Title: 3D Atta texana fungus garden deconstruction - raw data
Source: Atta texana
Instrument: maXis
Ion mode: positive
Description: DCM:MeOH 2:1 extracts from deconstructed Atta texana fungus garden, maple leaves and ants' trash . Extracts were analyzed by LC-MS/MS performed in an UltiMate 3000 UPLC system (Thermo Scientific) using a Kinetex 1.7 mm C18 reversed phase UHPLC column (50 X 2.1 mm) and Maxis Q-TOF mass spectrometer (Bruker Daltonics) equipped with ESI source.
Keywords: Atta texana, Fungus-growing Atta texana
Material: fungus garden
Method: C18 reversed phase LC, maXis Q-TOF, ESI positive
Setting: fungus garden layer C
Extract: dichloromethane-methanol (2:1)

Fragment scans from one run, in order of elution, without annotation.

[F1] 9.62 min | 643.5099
m/z          I
=========================
177.088      100
178.091      10
193.119      48
194.121      5
265.179      4
337.235      39
338.237      7
353.265      3
497.379      13
498.382      5

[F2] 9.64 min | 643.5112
m/z          I
=========================
177.088      100
178.091      9
179.102      3
193.119      48
194.123      5
265.179      4
337.235      30
338.235      5
497.383      9
498.385      3

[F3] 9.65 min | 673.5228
m/z          I
=========================
165.091      5
177.088      100
178.092      9
191.105      5
193.119      29
209.149      6
250.149      5
265.177      23
337.236      33
497.380      6

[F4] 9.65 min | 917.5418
m/z          I
=========================
355.072      20
520.248      41
551.262      20
575.266      20
593.270      33
607.258      24
623.259      23
640.278      17
745.368      38
917.543      100

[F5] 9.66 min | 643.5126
m/z          I
=========================
177.088      100
178.091      11
193.119      60
194.125      10
209.150      5
337.235      34
338.239      12
353.275      4
497.380      12
498.386      4

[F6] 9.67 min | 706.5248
m/z          I
=========================
184.095      17
216.142      13
260.123      17
262.137      15
288.121      21
482.279      14
492.331      14
550.410      28
594.399      35
706.524      100

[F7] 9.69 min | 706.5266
m/z          I
=========================
216.112      11
260.133      12
262.147      12
306.134      14
334.216      11
438.289      11
550.412      11
594.400      55
595.397      18
706.517      100

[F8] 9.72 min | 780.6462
m/z          I
=========================
279.131      39
363.263      12
391.257      100
392.261      22
409.272      33
521.393      47
522.396      20
651.535      9
735.583      29
736.584      13

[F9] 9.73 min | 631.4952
m/z          I
=========================
362.187      5
418.250      19
419.255      4
474.312      100
475.317      28
530.376      54
531.378      20
586.439      33
587.441      14
588.446      3

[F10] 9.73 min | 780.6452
m/z          I
=========================
279.134      18
297.144      9
363.266      9
391.258      100
392.264      21
409.270      26
521.393      45
522.397      16
735.590      20
736.589      8

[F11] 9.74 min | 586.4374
m/z          I
=========================
282.162      4
362.188      5
363.189      4
418.253      35
419.255      14
474.311      100
475.316      43
476.328      7
530.375      14
531.380      10

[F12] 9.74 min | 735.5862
m/z          I
=========================
233.120      8
251.140      12
279.133      24
391.256      100
392.262      19
409.268      25
411.353      9
521.392      18
539.407      10
540.404      8

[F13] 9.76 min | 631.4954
m/z          I
=========================
418.257      27
459.326      36
460.326      15
474.314      100
475.322      23
530.374      62
531.378      18
586.440      24
587.440      19
629.510      8

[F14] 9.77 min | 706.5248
m/z          I
=========================
245.119      10
262.139      10
264.124      8
316.188      8
482.287      13
495.259      13
594.404      43
595.397      9
703.515      11
706.521      100

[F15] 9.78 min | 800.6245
m/z          I
=========================
221.084      24
239.093      15
265.071      13
267.088      60
268.092      10
283.088      19
285.098      100
286.101      13
341.159      11
350.188      11

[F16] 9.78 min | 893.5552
m/z          I
=========================
360.140      5
362.160      13
380.169      15
436.233      10
539.241      100
540.245      34
541.241      5
615.255      17
616.267      6
893.560      11

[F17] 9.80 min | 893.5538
m/z          I
=========================
316.156      4
362.160      16
380.170      13
436.233      7
539.242      100
540.245      40
541.251      5
615.258      17
616.256      6
893.559      10

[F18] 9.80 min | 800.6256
m/z          I
=========================
195.104      17
249.075      20
265.075      38
267.087      100
283.079      31
285.099      74
286.102      15
341.160      36
410.252      43
540.399      17

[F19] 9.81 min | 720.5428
m/z          I
=========================
260.130      11
278.140      20
324.141      26
436.267      16
452.306      11
496.289      47
548.393      18
608.418      52
609.426      13
720.538      100

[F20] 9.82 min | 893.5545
m/z          I
=========================
360.144      4
362.158      10
380.171      11
539.241      100
540.245      39
541.247      6
614.249      3
615.258      16
616.258      6
893.552      16

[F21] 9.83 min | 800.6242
m/z          I
=========================
195.103      15
221.085      20
223.096      20
249.076      44
265.070      41
267.087      100
285.097      38
341.158      19
410.255      14
411.245      13

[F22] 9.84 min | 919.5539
m/z          I
=========================
591.259      61
592.259      18
593.281      24
609.273      17
691.315      100
692.304      50
693.331      19
701.344      19
917.529      22
919.545      75

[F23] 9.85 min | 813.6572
m/z          I
=========================
350.194      71
368.207      43
396.275      28
424.270      62
442.278      23
480.333      100
481.337      37
498.340      25
554.401      61
610.468      26

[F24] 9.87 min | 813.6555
m/z          I
=========================
294.132      25
312.143      24
350.195      55
368.206      35
396.274      20
424.270      100
425.275      28
442.282      23
480.332      71
554.405      50

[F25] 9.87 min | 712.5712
m/z          I
=========================
149.058      9
193.050      7
195.058      13
211.064      7
221.045      30
239.054      100
240.065      10
257.063      10
295.123      10
313.131      14

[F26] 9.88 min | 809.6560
m/z          I
=========================
238.068      30
246.144      39
294.133      28
336.146      92
350.192      41
368.208      40
424.269      100
442.280      54
480.334      83
554.409      68

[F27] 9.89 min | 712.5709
m/z          I
=========================
115.040      6
149.060      17
177.056      12
193.049      6
221.043      28
239.055      100
240.057      14
257.063      15
295.118      10
313.127      11

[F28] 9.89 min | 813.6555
m/z          I
=========================
312.140      23
350.194      31
368.209      22
396.272      21
424.268      100
425.276      20
442.280      26
480.332      49
481.334      18
554.406      45

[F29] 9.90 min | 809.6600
m/z          I
=========================
244.133      24
246.149      32
290.137      58
318.140      25
336.143      100
337.151      27
350.192      37
424.269      38
480.331      40
554.402      35

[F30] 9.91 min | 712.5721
m/z          I
=========================
149.058      14
169.049      10
177.053      10
195.065      15
197.080      15
221.044      40
239.055      100
241.070      45
297.135      16
313.126      10
